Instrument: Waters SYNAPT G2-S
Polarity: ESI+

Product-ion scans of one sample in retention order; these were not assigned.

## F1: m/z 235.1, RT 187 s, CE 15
82.1 = 100; 126.3 = 44

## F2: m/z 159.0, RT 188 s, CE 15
79.0 = 35; 87.0 = 35; 89.0 = 100; 97.0 = 58
99.0 = 40; 117.0 = 53; 129.0 = 42; 130.0 = 47
132.1 = 37; 141.0 = 51; 159.0 = 53

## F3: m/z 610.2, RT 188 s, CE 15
73.0 = 19; 147.1 = 21; 149.0 = 9; 221.1 = 91
222.1 = 24; 223.1 = 13; 235.1 = 8; 251.0 = 12
267.0 = 100; 268.0 = 15; 269.0 = 7; 281.0 = 13
281.0 = 68; 282.0 = 12; 283.1 = 7; 289.0 = 13
327.0 = 7; 339.0 = 14; 355.1 = 40; 355.1 = 70
355.8 = 7; 356.1 = 87; 357.1 = 36; 384.9 = 9
401.0 = 17; 416.0 = 10; 481.3 = 12; 577.1 = 7

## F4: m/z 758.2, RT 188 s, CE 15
147.1 = 18; 148.1 = 11; 149.0 = 9; 207.0 = 35
209.0 = 9; 221.1 = 24; 222.1 = 18; 265.0 = 10
267.0 = 23; 281.0 = 100; 282.0 = 9; 282.0 = 23
283.0 = 23; 327.0 = 25; 341.0 = 67; 343.0 = 12
355.1 = 28; 356.1 = 15; 401.0 = 10; 415.0 = 20
416.0 = 9; 429.1 = 39; 503.1 = 28; 504.1 = 17
505.1 = 9; 506.1 = 8; 758.2 = 34; 758.2 = 10

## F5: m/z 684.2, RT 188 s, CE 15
62.1 = 8; 78.2 = 9; 81.3 = 7; 101.7 = 8
130.6 = 8; 147.1 = 16; 148.1 = 12; 207.0 = 21
221.1 = 27; 222.1 = 9; 264.6 = 8; 267.0 = 23
268.0 = 7; 281.0 = 23; 286.9 = 7; 325.0 = 9
341.0 = 100; 342.0 = 29; 343.0 = 12; 355.1 = 28
355.1 = 8; 374.3 = 7; 429.1 = 63; 430.1 = 20
431.1 = 11; 432.1 = 10; 463.1 = 7; 684.2 = 20

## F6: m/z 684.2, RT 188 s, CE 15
73.0 = 12; 146.7 = 6; 147.1 = 20; 207.0 = 24
221.1 = 64; 222.1 = 12; 267.0 = 30; 281.0 = 11
281.0 = 25; 283.0 = 6; 325.0 = 9; 341.0 = 100
342.0 = 14; 342.6 = 7; 343.0 = 21; 355.1 = 13
356.1 = 6; 357.1 = 7; 401.0 = 7; 401.0 = 6
402.0 = 8; 429.1 = 19; 429.1 = 25; 430.1 = 9
430.1 = 14; 601.8 = 6; 684.2 = 8; 684.2 = 18

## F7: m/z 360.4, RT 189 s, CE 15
54.3 = 7; 62.7 = 22; 67.2 = 9; 91.1 = 16
96.9 = 8; 98.3 = 12; 100.2 = 11; 138.3 = 10
147.3 = 8; 160.3 = 12; 165.3 = 7; 190.0 = 8
200.6 = 9; 206.6 = 7; 208.6 = 7; 220.5 = 10
234.2 = 9; 235.5 = 17; 235.9 = 8; 268.3 = 24
269.3 = 12; 272.0 = 7; 279.1 = 11; 307.6 = 8
325.6 = 9; 333.0 = 10; 338.7 = 9; 360.4 = 100

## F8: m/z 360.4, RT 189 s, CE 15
78.0 = 4; 87.1 = 6; 91.1 = 12; 99.9 = 8
127.8 = 5; 142.1 = 4; 170.9 = 4; 225.8 = 11
240.8 = 4; 252.7 = 4; 255.9 = 4; 258.9 = 7
268.3 = 46; 268.3 = 29; 268.6 = 4; 269.3 = 17
271.1 = 8; 279.0 = 3; 292.8 = 8; 301.4 = 3
307.2 = 5; 312.5 = 8; 314.2 = 3; 320.2 = 5
327.1 = 3; 328.2 = 7; 343.3 = 5; 360.4 = 100

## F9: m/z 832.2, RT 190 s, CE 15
73.0 = 17; 107.3 = 9; 115.5 = 11; 127.0 = 8
147.1 = 19; 207.0 = 14; 221.1 = 26; 251.4 = 8
267.0 = 13; 267.0 = 13; 281.0 = 44; 283.0 = 9
302.6 = 8; 314.2 = 10; 327.0 = 14; 341.0 = 21
343.0 = 14; 355.1 = 100; 356.1 = 13; 356.1 = 45
357.1 = 17; 415.0 = 7; 415.0 = 14; 594.3 = 8
646.3 = 8; 808.9 = 8; 819.7 = 11; 832.2 = 26

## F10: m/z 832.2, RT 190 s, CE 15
73.0 = 12; 76.7 = 14; 94.7 = 8; 147.1 = 23
197.7 = 9; 207.0 = 13; 221.1 = 32; 222.1 = 15
239.1 = 7; 267.0 = 11; 267.0 = 9; 268.0 = 16
269.0 = 11; 269.9 = 13; 281.0 = 45; 282.0 = 26
283.0 = 7; 341.0 = 15; 341.0 = 10; 355.1 = 100
356.1 = 17; 356.1 = 26; 357.1 = 34; 401.0 = 9
408.9 = 8; 415.0 = 16; 429.1 = 13; 832.2 = 25

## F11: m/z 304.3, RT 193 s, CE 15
51.8 = 29; 55.2 = 22; 58.1 = 24; 61.4 = 27
72.8 = 22; 76.1 = 23; 91.1 = 21; 107.5 = 29
114.8 = 24; 129.3 = 24; 131.4 = 23; 133.8 = 22
163.0 = 32; 175.7 = 30; 176.0 = 21; 179.1 = 19
179.2 = 26; 201.6 = 22; 202.4 = 21; 202.7 = 23
211.4 = 24; 212.2 = 72; 213.1 = 30; 228.3 = 28
260.1 = 39; 268.0 = 21; 299.7 = 22; 304.3 = 100

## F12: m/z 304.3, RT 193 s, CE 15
59.1 = 12; 68.9 = 8; 85.9 = 9; 91.1 = 37
110.1 = 14; 123.0 = 7; 151.7 = 8; 157.0 = 19
173.3 = 22; 212.2 = 21; 212.2 = 21; 226.1 = 8
236.3 = 14; 241.5 = 22; 265.4 = 9; 266.1 = 6
273.1 = 8; 287.1 = 9; 304.3 = 100

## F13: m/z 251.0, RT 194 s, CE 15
62.0 = 41; 73.3 = 91; 74.1 = 51; 75.0 = 41
79.4 = 70; 82.8 = 77; 87.3 = 62; 97.8 = 47
102.9 = 60; 118.4 = 51; 118.9 = 71; 123.7 = 51
139.5 = 62; 154.9 = 54; 158.8 = 57; 168.8 = 50
172.7 = 61; 172.7 = 71; 175.4 = 57; 186.4 = 62
188.1 = 57; 195.2 = 96; 198.9 = 49; 205.6 = 81
212.7 = 77; 239.0 = 52; 245.9 = 47; 248.6 = 100

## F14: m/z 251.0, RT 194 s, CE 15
54.2 = 41; 87.4 = 48; 87.8 = 54; 123.0 = 59
123.1 = 73; 123.8 = 43; 135.3 = 70; 151.7 = 100
158.0 = 38; 198.3 = 70; 203.5 = 70; 227.2 = 65
229.4 = 70; 231.9 = 57; 246.6 = 73

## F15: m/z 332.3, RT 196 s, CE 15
50.1 = 4; 57.4 = 4; 65.8 = 7; 71.5 = 3
89.1 = 3; 90.9 = 3; 91.1 = 18; 92.1 = 3
94.0 = 3; 102.6 = 7; 123.0 = 4; 134.5 = 4
138.9 = 4; 146.4 = 3; 168.6 = 5; 178.0 = 3
206.7 = 4; 210.8 = 3; 240.3 = 69; 241.3 = 15
244.1 = 4; 245.4 = 15; 247.1 = 3; 271.3 = 5
287.7 = 7; 300.8 = 4; 320.3 = 3; 332.3 = 100

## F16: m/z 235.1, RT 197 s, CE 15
54.8 = 38; 70.1 = 36; 77.7 = 30; 80.6 = 34
101.9 = 32; 123.1 = 36; 130.3 = 100; 138.9 = 23
142.4 = 34; 153.9 = 20; 168.4 = 34; 170.4 = 59
194.1 = 31; 198.9 = 30; 210.3 = 53; 210.8 = 27
220.0 = 26; 221.7 = 38; 230.1 = 30

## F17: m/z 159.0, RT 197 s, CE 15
103.0 = 49; 107.7 = 100; 129.0 = 34; 135.6 = 33

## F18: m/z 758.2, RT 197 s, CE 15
147.1 = 6; 147.1 = 8; 149.0 = 8; 207.0 = 15
221.1 = 23; 223.1 = 7; 267.0 = 12; 269.0 = 4
281.0 = 100; 282.0 = 22; 283.0 = 11; 327.0 = 14
341.0 = 47; 342.0 = 10; 355.1 = 12; 415.0 = 11
416.0 = 5; 417.0 = 6; 430.1 = 18; 503.1 = 4
504.1 = 5; 505.1 = 7; 758.2 = 21

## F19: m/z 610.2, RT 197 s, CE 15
147.1 = 16; 149.1 = 12; 207.0 = 11; 221.1 = 26
223.1 = 6; 251.0 = 9; 266.0 = 6; 267.0 = 57
268.0 = 21; 268.0 = 6; 269.0 = 8; 269.0 = 18
281.0 = 53; 327.0 = 14; 327.9 = 5; 339.0 = 5
340.0 = 4; 355.1 = 100; 356.1 = 25; 356.2 = 5
357.0 = 5; 357.1 = 9; 401.0 = 5; 401.0 = 19
402.0 = 7; 415.0 = 7; 512.5 = 5; 610.2 = 15

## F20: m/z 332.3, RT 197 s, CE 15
65.1 = 4; 79.0 = 3; 83.1 = 3; 91.1 = 19
138.9 = 5; 144.6 = 3; 165.0 = 3; 191.0 = 3
201.0 = 4; 207.0 = 3; 217.0 = 4; 237.0 = 3
240.3 = 61; 241.3 = 4; 241.3 = 7; 279.7 = 3
315.2 = 4; 332.3 = 100

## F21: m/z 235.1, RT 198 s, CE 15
109.0 = 94; 156.1 = 71; 176.0 = 100

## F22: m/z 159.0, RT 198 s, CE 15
64.0 = 31; 101.0 = 31; 104.0 = 41; 117.0 = 100
131.0 = 41

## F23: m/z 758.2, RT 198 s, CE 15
73.0 = 6; 147.1 = 11; 207.0 = 16; 221.1 = 28
222.1 = 6; 222.1 = 4; 225.0 = 6; 281.0 = 100
282.0 = 33; 283.0 = 19; 327.0 = 18; 328.0 = 10
341.0 = 36; 342.0 = 15; 343.0 = 9; 355.1 = 21
356.1 = 8; 399.5 = 5; 415.0 = 20; 416.0 = 6
416.0 = 7; 429.1 = 23; 430.1 = 5; 503.1 = 17
505.1 = 4; 676.1 = 6; 758.2 = 34; 758.3 = 4

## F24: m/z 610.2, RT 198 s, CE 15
73.0 = 21; 147.1 = 31; 207.0 = 7; 221.1 = 44
222.1 = 12; 223.1 = 10; 249.0 = 7; 249.0 = 8
251.0 = 9; 265.0 = 14; 267.0 = 64; 268.0 = 12
281.0 = 90; 282.0 = 14; 282.5 = 11; 329.0 = 8
329.0 = 7; 355.1 = 100; 356.1 = 62; 357.0 = 8
357.1 = 17; 384.9 = 11; 401.0 = 21; 401.0 = 13
402.0 = 11; 416.0 = 12; 441.5 = 7; 610.2 = 22

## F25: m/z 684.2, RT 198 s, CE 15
73.0 = 19; 75.7 = 10; 89.2 = 10; 147.1 = 31
207.0 = 23; 207.0 = 33; 220.6 = 15; 221.1 = 64
222.1 = 18; 243.5 = 14; 267.0 = 53; 269.0 = 10
281.0 = 45; 282.0 = 12; 325.0 = 13; 341.0 = 40
341.0 = 100; 342.0 = 54; 343.0 = 19; 344.7 = 10
355.1 = 62; 356.1 = 12; 401.0 = 13; 429.1 = 76
430.1 = 43; 431.1 = 18; 681.7 = 14; 684.2 = 23

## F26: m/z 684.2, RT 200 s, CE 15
73.0 = 8; 147.1 = 15; 149.0 = 8; 207.0 = 52
208.0 = 12; 221.1 = 43; 223.1 = 8; 267.0 = 25
268.0 = 16; 281.0 = 13; 281.1 = 10; 325.0 = 16
341.0 = 100; 342.0 = 19; 342.0 = 16; 343.0 = 21
344.0 = 8; 355.1 = 31; 356.1 = 9; 356.1 = 7
357.1 = 17; 401.0 = 14; 429.1 = 58; 430.1 = 9
431.1 = 13; 431.1 = 9; 684.2 = 13; 684.2 = 12

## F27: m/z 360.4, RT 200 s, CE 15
58.2 = 5; 63.8 = 24; 65.5 = 7; 69.0 = 7
77.5 = 6; 82.9 = 6; 90.3 = 6; 91.1 = 7
134.9 = 5; 142.6 = 7; 146.3 = 6; 151.4 = 9
165.6 = 6; 173.8 = 6; 211.5 = 5; 218.3 = 6
219.3 = 10; 229.4 = 7; 234.0 = 7; 250.8 = 10
268.3 = 49; 281.2 = 7; 294.1 = 8; 300.5 = 6
310.1 = 6; 314.2 = 6; 329.3 = 6; 360.4 = 100

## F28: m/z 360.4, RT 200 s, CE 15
54.5 = 3; 91.1 = 7; 207.0 = 2; 221.2 = 7
224.5 = 2; 244.1 = 4; 257.0 = 3; 258.1 = 3
258.7 = 13; 263.3 = 3; 268.3 = 39; 268.3 = 2
269.3 = 5; 269.3 = 7; 270.3 = 3; 270.5 = 2
277.0 = 2; 279.1 = 3; 282.9 = 3; 288.7 = 4
298.9 = 3; 302.1 = 3; 337.3 = 3; 346.3 = 3
360.3 = 3; 360.4 = 100

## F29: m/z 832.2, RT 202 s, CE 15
73.0 = 26; 147.1 = 23; 190.4 = 12; 207.0 = 24
208.0 = 18; 218.2 = 17; 221.1 = 37; 221.6 = 12
267.0 = 14; 281.0 = 100; 282.0 = 15; 341.0 = 44
345.0 = 17; 355.1 = 90; 356.1 = 67; 357.1 = 27
367.1 = 13; 372.9 = 12; 375.4 = 12; 415.0 = 15
444.6 = 13; 503.1 = 15; 596.4 = 12; 755.4 = 15
756.7 = 13; 795.0 = 19; 832.2 = 44; 832.3 = 12

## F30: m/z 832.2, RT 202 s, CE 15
73.0 = 11; 147.1 = 25; 221.1 = 55; 222.1 = 10
267.0 = 13; 267.0 = 19; 281.0 = 100; 282.0 = 17
283.0 = 12; 295.1 = 11; 296.1 = 13; 327.0 = 18
341.0 = 21; 341.0 = 35; 342.0 = 27; 355.1 = 43
355.1 = 92; 356.1 = 68; 357.1 = 23; 415.0 = 16
416.0 = 9; 429.1 = 11; 503.1 = 12; 697.6 = 9
721.9 = 10; 736.4 = 9; 753.9 = 17; 832.2 = 27

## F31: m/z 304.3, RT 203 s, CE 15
82.4 = 27; 89.7 = 28; 91.1 = 91; 96.4 = 26
105.4 = 29; 114.9 = 28; 117.1 = 24; 118.5 = 23
119.9 = 28; 129.8 = 27; 132.7 = 37; 135.7 = 24
158.6 = 23; 160.4 = 32; 163.5 = 32; 171.0 = 22
206.5 = 29; 208.0 = 26; 212.2 = 57; 216.2 = 26
224.7 = 21; 230.8 = 22; 239.2 = 24; 247.2 = 54
275.3 = 30; 278.4 = 52; 295.7 = 24; 304.3 = 100

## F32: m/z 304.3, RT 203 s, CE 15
53.1 = 33; 71.2 = 48; 77.0 = 29; 91.1 = 70
96.9 = 24; 149.1 = 25; 157.0 = 74; 181.5 = 32
193.2 = 24; 205.0 = 20; 212.2 = 75; 212.4 = 26
219.2 = 28; 220.0 = 31; 221.0 = 28; 221.0 = 40
226.1 = 22; 240.5 = 27; 246.1 = 24; 250.2 = 45
260.2 = 20; 272.1 = 29; 284.6 = 30; 286.1 = 23
294.2 = 100; 304.3 = 22; 304.3 = 81; 304.3 = 68

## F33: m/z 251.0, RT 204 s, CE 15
50.8 = 62; 60.6 = 46; 63.0 = 45; 68.7 = 53
69.1 = 41; 71.7 = 54; 73.7 = 84; 78.9 = 51
81.1 = 52; 83.2 = 55; 87.8 = 88; 93.1 = 39
95.0 = 37; 96.2 = 50; 99.2 = 100; 116.9 = 36
123.6 = 65; 126.5 = 50; 139.1 = 50; 151.0 = 40
160.3 = 56; 169.1 = 52; 177.5 = 62; 189.3 = 97
193.5 = 59; 203.2 = 45; 207.0 = 56; 231.9 = 33

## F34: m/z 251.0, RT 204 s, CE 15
59.3 = 44; 141.0 = 34; 156.7 = 50; 164.9 = 59
173.0 = 59; 183.2 = 26; 185.2 = 71; 207.0 = 71
209.1 = 78; 211.4 = 33; 224.1 = 88; 224.1 = 53
230.2 = 100

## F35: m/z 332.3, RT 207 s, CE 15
56.6 = 4; 58.1 = 3; 60.8 = 4; 68.3 = 3
73.3 = 4; 83.9 = 3; 91.1 = 15; 91.1 = 4
92.2 = 4; 122.4 = 3; 138.9 = 3; 147.0 = 4
155.5 = 3; 165.0 = 3; 176.9 = 5; 186.1 = 3
188.4 = 3; 191.4 = 4; 192.0 = 3; 201.0 = 3
203.2 = 3; 219.0 = 3; 240.3 = 64; 241.3 = 10
251.5 = 3; 261.1 = 4; 307.3 = 3; 332.3 = 100

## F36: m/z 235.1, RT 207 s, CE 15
74.6 = 43; 79.0 = 92; 84.3 = 54; 141.0 = 76
144.3 = 62; 152.0 = 70; 152.1 = 70; 159.0 = 100
183.0 = 78; 206.5 = 41

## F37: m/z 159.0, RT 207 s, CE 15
81.0 = 88; 100.4 = 97; 104.0 = 79; 113.0 = 42
117.0 = 45; 119.0 = 100; 133.9 = 42

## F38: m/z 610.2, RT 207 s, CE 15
73.0 = 7; 147.1 = 26; 221.1 = 41; 222.1 = 6
222.1 = 11; 225.6 = 9; 257.9 = 7; 265.0 = 10
267.0 = 26; 268.0 = 12; 281.0 = 45; 283.0 = 8
318.5 = 7; 327.0 = 19; 355.1 = 100; 356.1 = 26
357.1 = 26; 357.1 = 8; 358.1 = 8; 384.9 = 6
385.0 = 11; 401.0 = 27; 402.0 = 7; 403.0 = 12
436.6 = 8; 491.1 = 6; 592.0 = 8; 610.2 = 17

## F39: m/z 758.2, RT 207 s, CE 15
73.0 = 5; 147.1 = 20; 149.0 = 10; 207.0 = 10
221.1 = 22; 222.1 = 4; 267.0 = 10; 281.0 = 100
282.0 = 26; 283.0 = 13; 327.0 = 4; 327.0 = 15
341.0 = 35; 342.0 = 5; 342.0 = 11; 343.0 = 6
355.1 = 16; 356.1 = 4; 415.0 = 12; 417.0 = 5
428.2 = 5; 429.1 = 11; 430.1 = 6; 503.1 = 18
505.1 = 6; 640.4 = 4; 758.2 = 21; 758.2 = 10

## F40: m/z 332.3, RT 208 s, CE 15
91.1 = 41; 138.9 = 4; 159.0 = 4; 191.0 = 4
240.3 = 83; 241.3 = 7; 243.4 = 4; 254.9 = 3
332.3 = 100

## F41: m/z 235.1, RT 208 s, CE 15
93.0 = 100; 93.5 = 53; 135.0 = 27; 142.7 = 24
193.0 = 14; 235.0 = 30; 235.1 = 10

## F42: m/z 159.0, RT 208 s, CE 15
51.9 = 50; 74.1 = 100; 103.0 = 64; 117.0 = 91
142.3 = 70; 159.0 = 73

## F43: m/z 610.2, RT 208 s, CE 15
73.0 = 8; 147.1 = 7; 207.0 = 9; 221.1 = 42
222.1 = 11; 222.1 = 6; 265.0 = 7; 267.0 = 77
268.0 = 14; 268.7 = 7; 269.0 = 9; 281.0 = 23
281.3 = 8; 281.4 = 5; 283.0 = 6; 355.1 = 100
356.1 = 32; 357.1 = 26; 384.9 = 6; 401.0 = 32
402.0 = 12; 403.0 = 13; 415.0 = 6; 478.0 = 11
576.2 = 7; 577.1 = 9; 610.2 = 19; 610.2 = 6

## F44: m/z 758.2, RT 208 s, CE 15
147.1 = 19; 149.0 = 4; 207.0 = 13; 221.1 = 11
221.1 = 9; 225.2 = 5; 267.0 = 13; 281.0 = 100
282.0 = 32; 283.0 = 6; 283.0 = 9; 327.0 = 14
327.0 = 5; 341.0 = 10; 341.0 = 14; 342.0 = 12
343.0 = 13; 355.1 = 21; 357.1 = 5; 415.0 = 15
415.0 = 4; 416.0 = 9; 429.1 = 18; 431.1 = 10
503.1 = 9; 504.1 = 6; 758.2 = 10; 758.2 = 11

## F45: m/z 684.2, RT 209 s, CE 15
147.1 = 32; 203.3 = 7; 207.0 = 26; 209.5 = 7
221.1 = 56; 222.1 = 24; 238.8 = 7; 247.4 = 10
267.0 = 26; 268.0 = 9; 281.0 = 49; 282.0 = 9
317.8 = 7; 325.0 = 15; 341.0 = 100; 342.0 = 24
343.0 = 16; 355.1 = 29; 355.1 = 9; 356.1 = 22
357.1 = 11; 378.5 = 7; 401.0 = 14; 429.1 = 52
430.1 = 28; 431.1 = 7; 679.3 = 12; 684.2 = 32

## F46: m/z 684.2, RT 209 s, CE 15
73.0 = 12; 73.0 = 8; 147.1 = 29; 148.1 = 7
207.0 = 42; 221.1 = 31; 221.1 = 9; 222.1 = 9
267.0 = 25; 281.0 = 19; 282.0 = 12; 325.0 = 17
341.0 = 100; 342.0 = 39; 343.0 = 22; 355.1 = 36
356.1 = 19; 401.0 = 9; 402.0 = 10; 403.0 = 10
415.2 = 9; 429.1 = 78; 430.1 = 8; 430.1 = 39
431.1 = 20; 593.5 = 7; 684.2 = 21; 684.2 = 26

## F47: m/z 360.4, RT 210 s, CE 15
66.8 = 8; 67.5 = 13; 69.6 = 9; 86.6 = 7
87.1 = 8; 88.1 = 8; 90.8 = 8; 91.1 = 7
106.7 = 8; 115.6 = 10; 151.2 = 7; 174.5 = 7
192.0 = 7; 200.4 = 7; 215.1 = 11; 236.2 = 8
247.3 = 12; 259.9 = 15; 268.3 = 52; 269.3 = 7
274.2 = 8; 277.0 = 7; 277.4 = 12; 284.5 = 7
289.3 = 8; 304.2 = 7; 339.6 = 10; 360.4 = 100

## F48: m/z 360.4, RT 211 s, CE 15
59.7 = 7; 70.1 = 3; 73.7 = 4; 91.1 = 32
91.1 = 3; 103.2 = 7; 128.1 = 3; 160.1 = 6
182.0 = 8; 203.6 = 4; 212.6 = 3; 213.0 = 8
228.9 = 3; 240.3 = 7; 260.4 = 3; 261.1 = 4
267.0 = 5; 268.3 = 50; 268.3 = 13; 268.6 = 4
269.3 = 11; 271.9 = 3; 276.9 = 3; 277.2 = 5
287.5 = 4; 316.0 = 3; 327.1 = 4; 360.4 = 100

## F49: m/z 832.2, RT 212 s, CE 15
147.1 = 28; 148.1 = 14; 158.3 = 20; 173.4 = 18
221.1 = 38; 222.1 = 19; 267.0 = 25; 268.0 = 19
281.0 = 76; 282.0 = 24; 282.1 = 21; 283.0 = 15
309.9 = 14; 341.0 = 44; 342.0 = 26; 355.1 = 44
355.1 = 100; 356.1 = 50; 357.1 = 29; 402.0 = 21
415.0 = 31; 435.7 = 16; 450.4 = 19; 501.1 = 14
610.8 = 14; 650.6 = 13; 693.4 = 14; 822.8 = 21

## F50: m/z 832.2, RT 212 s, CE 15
73.0 = 11; 147.1 = 24; 207.0 = 28; 221.1 = 48
267.0 = 22; 281.0 = 100; 282.0 = 18; 283.0 = 14
327.0 = 10; 328.0 = 14; 341.0 = 36; 342.0 = 9
343.0 = 14; 355.1 = 92; 356.1 = 41; 357.1 = 14
401.0 = 19; 429.1 = 9; 431.1 = 11; 500.2 = 10
503.1 = 9; 504.1 = 9; 505.1 = 11; 543.5 = 11
623.3 = 12; 667.7 = 13; 832.2 = 21; 832.2 = 26

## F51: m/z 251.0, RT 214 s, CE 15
51.4 = 100; 52.2 = 44; 83.0 = 48; 85.5 = 43
95.8 = 46; 97.5 = 44; 97.7 = 46; 103.3 = 44
107.5 = 55; 109.1 = 48; 124.8 = 48; 128.9 = 65
132.9 = 60; 139.5 = 61; 143.3 = 56; 155.5 = 44
156.0 = 45; 157.8 = 53; 165.1 = 46; 176.9 = 47
190.1 = 58; 196.9 = 51; 205.1 = 60; 212.6 = 43
219.5 = 46; 221.7 = 47; 240.8 = 43; 241.2 = 43
